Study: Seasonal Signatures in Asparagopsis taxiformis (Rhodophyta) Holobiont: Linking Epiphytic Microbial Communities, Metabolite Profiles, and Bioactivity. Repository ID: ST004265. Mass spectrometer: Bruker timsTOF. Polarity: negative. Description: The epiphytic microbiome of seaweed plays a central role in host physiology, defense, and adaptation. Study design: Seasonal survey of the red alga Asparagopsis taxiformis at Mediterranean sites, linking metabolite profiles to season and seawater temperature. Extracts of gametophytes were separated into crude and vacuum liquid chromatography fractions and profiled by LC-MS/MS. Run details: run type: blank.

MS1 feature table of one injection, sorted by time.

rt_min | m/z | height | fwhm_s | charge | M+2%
0.52 | 417.857 | 1.6e3 | 9 | - | -
0.52 | 450.842 | 1.5e3 | 8 | - | -
0.52 | 310.935 | 1.5e3 | 12 | - | -
0.52 | 606.780 | 1.4e3 | 6 | - | -
0.54 | 204.971 | 1.5e3 | 17 | - | -
0.54 | 180.926 | 1.4e3 | 9 | - | -
0.56 | 376.907 | 1.6e3 | 7 | - | -
0.56 | 426.839 | 1.5e3 | 8 | - | -
0.60 | 320.876 | 1.3e3 | 12 | - | -
0.67 | 262.908 | 1.6e3 | 25 | - | -
0.70 | 361.867 | 1.4e3 | 7 | - | -
0.72 | 246.930 | 1.2e3 | 11 | - | -
0.80 | 158.944 | 1.6e3 | 24 | - | -
0.82 | 117.928 | 1.4e3 | 7 | - | -
0.84 | 198.937 | 1.2e3 | 9 | - | -
0.86 | 300.885 | 1.1e3 | 7 | - | -
0.86 | 220.900 | 1.1e3 | 5 | - | -
0.91 | 388.838 | 1.4e3 | 25 | - | -
0.96 | 117.929 | 1.4e3 | 12 | - | -
0.98 | 198.918 | 1.4e3 | 40 | - | -
1.08 | 204.971 | 1.2e3 | 5 | - | -
1.25 | 204.971 | 1.2e3 | 11 | - | -
1.28 | 142.996 | 1.2e3 | 10 | - | -
1.39 | 118.952 | 1.3e3 | 7 | - | -
1.58 | 388.836 | 1.3e3 | 11 | - | -
1.68 | 262.907 | 1.2e3 | 6 | - | -
1.68 | 162.960 | 1.1e3 | 15 | - | -
1.92 | 140.978 | 1.4e3 | 10 | - | -
1.95 | 306.897 | 1.3e3 | 8 | - | -
2.26 | 264.908 | 1.3e3 | 14 | - | -
2.26 | 162.961 | 1.2e3 | 6 | - | -
2.28 | 260.893 | 1.4e3 | 21 | - | -
2.38 | 162.960 | 1.2e3 | 21 | - | -
2.38 | 264.926 | 1.1e3 | 6 | - | -
2.54 | 117.929 | 1.2e3 | 12 | - | -
2.59 | 224.916 | 1.4e3 | 27 | - | -
2.90 | 264.909 | 1.2e3 | 25 | - | -
2.95 | 262.908 | 1.1e3 | 10 | - | -
2.96 | 260.892 | 1.3e3 | 17 | - | -
3.05 | 350.871 | 1.2e3 | 7 | - | -
